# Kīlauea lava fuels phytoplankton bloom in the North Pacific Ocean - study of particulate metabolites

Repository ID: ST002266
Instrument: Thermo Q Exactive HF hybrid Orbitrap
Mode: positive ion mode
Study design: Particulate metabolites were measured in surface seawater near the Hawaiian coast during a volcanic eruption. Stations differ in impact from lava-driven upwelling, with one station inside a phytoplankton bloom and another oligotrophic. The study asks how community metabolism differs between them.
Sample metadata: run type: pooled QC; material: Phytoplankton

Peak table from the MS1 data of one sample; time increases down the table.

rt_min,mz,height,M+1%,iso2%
14.86,100.1126,1.7e5,-,-
14.89,145.0754,4.9e4,-,-
14.89,213.9249,3.5e4,-,-
14.90,310.7594,3.9e4,-,-
14.90,104.0373,7.1e4,-,-
14.91,680.4807,2.9e5,42,11
14.91,708.5120,1.7e5,48,15
14.91,91.0296,1.5e5,-,-
14.91,685.4368,4.2e4,68,-
14.91,351.7860,3.3e4,-,-
14.95,105.0451,1.3e5,-,-
14.99,91.0296,1.4e5,-,-
14.99,102.0918,1.3e5,-,-
15.00,144.8901,7.9e4,-,-
15.00,101.9800,3.5e4,-,-
15.02,132.0353,4.0e4,-,-
15.04,123.5505,3.7e4,-,-
15.06,111.5221,3.0e4,-,-
15.07,105.9540,1.5e5,-,-
15.08,102.0917,1.0e5,-,-
15.08,105.0451,1.2e5,-,-
15.09,293.8274,6.0e4,-,-
15.09,123.5502,3.4e4,-,-
15.10,102.0917,1.2e5,-,-
15.10,91.0296,1.4e5,-,-
15.10,146.8864,3.6e4,-,-
15.11,123.5506,4.1e4,-,-
15.12,105.0451,1.2e5,-,-
15.12,144.8916,5.4e4,-,-
15.13,110.5222,2.1e5,-,-
15.13,593.5985,2.5e5,40,9
15.14,145.0729,7.5e4,-,-
15.14,214.2530,3.9e4,-,-
15.14,147.0744,3.5e4,-,-
15.14,122.6183,3.1e4,-,-
15.14,133.0635,3.7e4,-,-
15.16,105.0451,1.2e5,-,-
15.17,110.5222,2.0e5,-,-
15.19,409.7446,3.7e4,-,-
15.22,91.0296,1.5e5,-,-
15.24,105.0451,1.1e5,-,-
15.24,144.8901,7.7e4,-,-
15.24,213.9245,3.7e4,-,-
15.25,540.5355,7.6e4,42,-
15.26,123.5505,3.3e4,-,-
15.27,94.0656,1.9e5,10,-
15.29,91.0296,1.3e5,-,-
15.32,105.0451,1.1e5,-,-
15.33,750.4078,5.7e4,47,58
15.33,105.0451,1.3e5,-,-
15.33,107.0607,4.1e4,-,-
15.35,91.0296,1.3e5,-,-
15.36,338.0503,5.6e4,-,-
15.38,91.0296,1.4e5,-,-
15.38,105.0451,1.1e5,-,-
15.40,102.0918,1.4e5,-,-
15.40,105.0451,1.3e5,-,-
15.41,119.0687,4.7e5,-,-
15.41,187.1265,1.2e5,-,-
15.41,279.1592,9.4e4,-,-
15.41,324.7357,3.8e4,-,-
15.41,178.0356,3.8e4,-,-
15.41,319.0537,3.1e4,-,-
15.42,228.2322,8.2e4,-,-
15.42,198.1853,7.5e4,-,-
15.42,163.1330,6.6e4,-,-
15.42,159.0304,6.3e4,-,-
15.42,199.0536,5.8e4,-,-
15.42,182.0273,5.6e4,-,-
15.42,128.1071,5.3e4,-,-
15.42,140.1434,4.8e4,-,-
15.42,228.1053,3.8e4,-,-
15.43,142.0039,4.4e4,-,-
15.43,717.0613,8.8e4,-,-
15.43,248.1701,4.5e4,-,-
15.44,145.0730,8.3e4,-,-
15.44,214.2558,7.2e4,-,-
15.44,147.0738,3.8e4,-,-
15.44,231.1163,3.4e4,-,-
15.44,145.0756,6.7e4,-,-
15.45,91.0296,1.3e5,-,-
15.45,213.9244,8.8e4,-,-
15.45,160.0228,3.8e4,-,-
15.45,132.0353,4.0e4,-,-
15.45,424.6795,3.6e4,-,-
15.46,407.7476,4.2e4,-,-
15.46,426.6765,3.8e4,-,-
15.46,105.0451,1.2e5,-,-
15.47,91.0296,1.5e5,-,-
15.48,95.0496,4.7e4,-,-
15.53,144.8917,5.3e4,-,-
15.54,145.0727,8.6e4,-,-
15.54,214.2520,6.1e4,-,-
15.54,144.8899,9.2e4,-,-
15.54,146.8865,4.2e4,-,-
15.55,102.0917,1.2e5,-,-
15.55,132.0353,3.5e4,-,-
15.55,97.9918,3.1e5,-,-
15.55,105.0451,1.2e5,-,-
15.55,111.5221,3.1e4,-,-
15.56,94.5460,2.7e5,-,-
15.56,219.0475,3.2e4,-,-
15.57,307.8035,3.6e4,-,-
15.58,182.0330,4.4e5,-,-
15.59,105.0451,1.2e5,-,-
15.60,91.0296,1.4e5,-,-
15.61,184.0303,2.1e5,9,-
15.61,102.0917,1.3e5,-,-
15.61,193.0626,3.0e4,-,-
15.62,183.0335,4.8e4,-,-
15.64,213.9249,4.2e4,-,-
15.64,146.8866,3.5e4,-,-
15.65,105.0450,1.2e5,-,-
15.65,336.0532,3.3e4,-,-
15.66,106.0530,5.9e4,-,-
15.67,102.0917,1.2e5,-,-
15.68,94.5473,1.5e5,-,-
15.69,105.0451,1.2e5,-,-
15.70,91.0296,1.3e5,-,-
15.72,145.0733,5.9e4,-,-
15.72,214.2523,3.3e4,-,-
15.72,164.9205,9.3e4,-,-
15.74,568.5662,4.1e4,44,-
15.75,95.0443,3.7e5,-,-
15.76,110.5222,1.5e5,-,-
15.77,91.0296,1.2e5,-,-
15.79,219.8915,4.6e4,-,-
15.80,105.0451,1.1e5,-,-
15.82,145.0732,4.7e4,-,-
15.83,115.0588,4.2e4,-,-
15.83,91.0296,1.2e5,-,-
15.84,352.7407,3.7e4,-,-
15.91,105.0451,1.1e5,-,-
15.91,144.8899,8.2e4,-,-
15.91,145.0734,5.8e4,-,-
15.91,213.9251,4.8e4,-,-
15.91,146.8869,3.8e4,-,-
15.93,145.0753,6.2e4,-,-
15.94,91.0296,1.4e5,-,-
15.94,314.7795,4.9e4,-,-
15.95,711.0705,1.5e5,-,-
15.95,716.0261,1.0e5,-,-
16.01,105.0451,1.2e5,-,-
16.02,290.7878,3.4e4,-,-
16.03,350.7436,4.1e4,-,-
16.05,115.0602,4.0e4,-,-
16.05,231.1433,3.4e4,-,-
16.08,719.0574,3.8e4,-,-
16.09,144.8902,7.6e4,-,-
16.09,146.8866,3.4e4,-,-
16.09,145.0757,3.3e4,-,-
16.11,713.0676,1.7e5,-,-
16.11,105.0451,1.2e5,-,-
16.12,145.0732,6.0e4,-,-
16.12,214.2531,3.5e4,-,-
16.12,144.5321,3.0e4,-,-
16.16,110.5222,1.2e5,-,-
16.17,91.0296,1.2e5,-,-
16.19,110.5222,1.0e5,-,-
16.20,720.0201,9.1e4,-,-
16.22,715.0646,1.5e5,-,-
16.22,718.0230,1.2e5,-,-
16.23,110.5222,1.2e5,-,-
16.23,709.0736,7.9e4,-,-
16.25,105.0451,1.1e5,-,-
16.25,297.9360,4.6e4,-,-
16.27,115.0589,4.9e4,-,-
16.28,145.0753,4.2e4,-,-
16.29,340.0475,4.5e4,-,-
16.36,110.5222,9.8e4,-,-
16.40,105.0451,1.0e5,-,-
16.41,292.7850,5.8e4,-,-
16.42,273.8557,5.6e4,-,-
16.43,115.0605,3.1e4,-,-
16.43,91.0296,1.1e5,-,-
16.44,145.0753,3.3e4,-,-
16.46,114.5587,4.2e5,-,-
16.48,294.7821,4.1e4,-,-
16.48,277.8500,4.7e4,-,-
16.49,115.5574,7.3e4,-,-
16.51,105.0451,1.0e5,-,-
16.53,144.8903,5.8e4,-,-
16.60,145.0731,5.5e4,-,-
16.69,144.8903,6.5e4,-,-
16.69,145.0728,4.2e4,-,-
16.71,110.5222,8.1e4,-,-
16.85,145.0729,4.0e4,-,-
16.93,145.0756,3.6e4,-,-
16.97,213.9249,3.1e4,-,-
17.08,104.1074,1.5e5,-,-
17.10,215.8972,8.5e4,-,-
17.13,144.8908,8.5e4,-,-
17.13,146.8871,4.0e4,-,-
17.13,213.9257,3.2e4,-,-
17.14,145.0738,4.6e4,-,-
17.22,144.5322,3.3e4,-,-
17.25,145.0729,5.3e4,-,-
17.26,144.8905,7.1e4,-,-
17.26,146.8864,3.1e4,-,-
17.27,145.0754,3.7e4,-,-
